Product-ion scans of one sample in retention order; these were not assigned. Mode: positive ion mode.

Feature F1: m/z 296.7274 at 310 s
100.111 100
101.114 9
112.086 4
114.090 14
120.080 5
128.106 74
131.129 5
141.112 5
142.086 10
156.101 37
185.165 5
199.180 5
213.159 5
227.176 10
241.200 7
244.213 6
258.229 36
259.232 6

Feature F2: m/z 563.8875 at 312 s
129.102 54
185.093 32
196.131 53
201.123 54
213.160 33
217.118 76
246.187 45
263.142 39
314.208 46
326.243 80
340.258 42
531.881 34
541.415 54
559.925 100
561.239 33
561.308 34
561.914 39
563.890 79

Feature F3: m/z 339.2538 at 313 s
95.059 11
100.111 32
112.086 54
114.090 89
128.106 34
142.086 100
143.089 8
156.101 36
185.164 17
199.180 7
210.149 16
213.160 33
225.171 34
227.175 32
241.191 6
283.718 10
326.244 29
339.257 7

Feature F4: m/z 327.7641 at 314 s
100.111 100
101.114 6
114.090 57
128.106 11
142.086 48
150.129 19
156.101 11
157.137 22
185.164 20
196.133 20
199.180 16
202.191 48
210.149 22
213.159 22
227.175 81
283.718 22
284.220 9
326.243 57

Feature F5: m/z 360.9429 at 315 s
95.084 2
97.099 3
122.064 2
129.101 17
133.086 7
144.078 2
166.091 3
177.113 2
257.197 5
284.257 3
294.893 7
295.227 3
349.267 5
354.943 30
355.276 20
358.944 2
359.277 2
360.946 100

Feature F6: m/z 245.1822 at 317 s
95.085 23
100.111 16
103.053 33
105.069 15
110.070 51
118.064 26
120.080 64
123.054 12
129.101 14
130.065 22
134.097 52
145.075 25
170.071 32
172.087 97
198.066 100
199.069 16
216.075 14
243.088 49

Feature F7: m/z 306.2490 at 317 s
100.111 100
101.114 5
110.071 2
114.090 4
115.085 2
120.080 3
128.106 26
129.108 3
137.023 7
156.101 16
172.108 2
192.065 3
199.180 3
227.176 5
244.212 3
258.228 11
306.252 2

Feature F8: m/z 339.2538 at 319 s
95.059 7
100.111 42
112.086 38
114.090 79
128.106 24
142.086 100
143.089 7
156.101 20
185.165 19
196.133 9
210.149 8
213.159 25
225.171 21
227.176 33
244.213 9
255.171 8
283.717 7
326.244 22

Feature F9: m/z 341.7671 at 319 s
95.059 8
100.111 40
112.086 38
114.090 85
128.106 25
142.086 100
143.089 7
156.101 20
185.165 19
196.133 9
210.149 9
213.160 26
225.171 19
227.176 30
244.213 10
255.170 8
326.244 24
340.259 30

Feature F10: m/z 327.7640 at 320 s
100.111 100
101.114 8
114.090 34
128.106 16
142.086 34
150.129 10
156.102 10
157.137 20
185.165 20
196.133 14
202.191 39
210.149 19
213.159 24
220.167 8
227.175 64
283.717 21
284.219 7
326.244 27

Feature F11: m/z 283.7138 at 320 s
95.084 9
100.111 8
109.100 6
120.080 5
126.090 6
129.102 50
148.074 5
183.076 6
191.085 8
192.093 30
193.097 9
203.085 14
204.092 6
205.101 14
220.088 100
221.092 15
235.112 12
257.199 6

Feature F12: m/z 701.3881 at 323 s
104.051 15
129.103 32
257.194 17
339.255 25
341.769 21
425.229 51
426.233 16
539.906 14
546.912 26
547.418 17
555.892 34
556.397 19
557.911 44
558.405 26
562.899 37
563.403 37
697.359 17
701.392 100

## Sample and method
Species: Photorhabdus or Xenorhabdus
Mass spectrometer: impact
Preparation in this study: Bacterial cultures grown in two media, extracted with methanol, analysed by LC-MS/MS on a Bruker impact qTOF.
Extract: methanol
Method: Bruker impact qTOF LC-MS/MS
Material: bacterial culture extract
Project: PhotoXeno Thai screen
Repository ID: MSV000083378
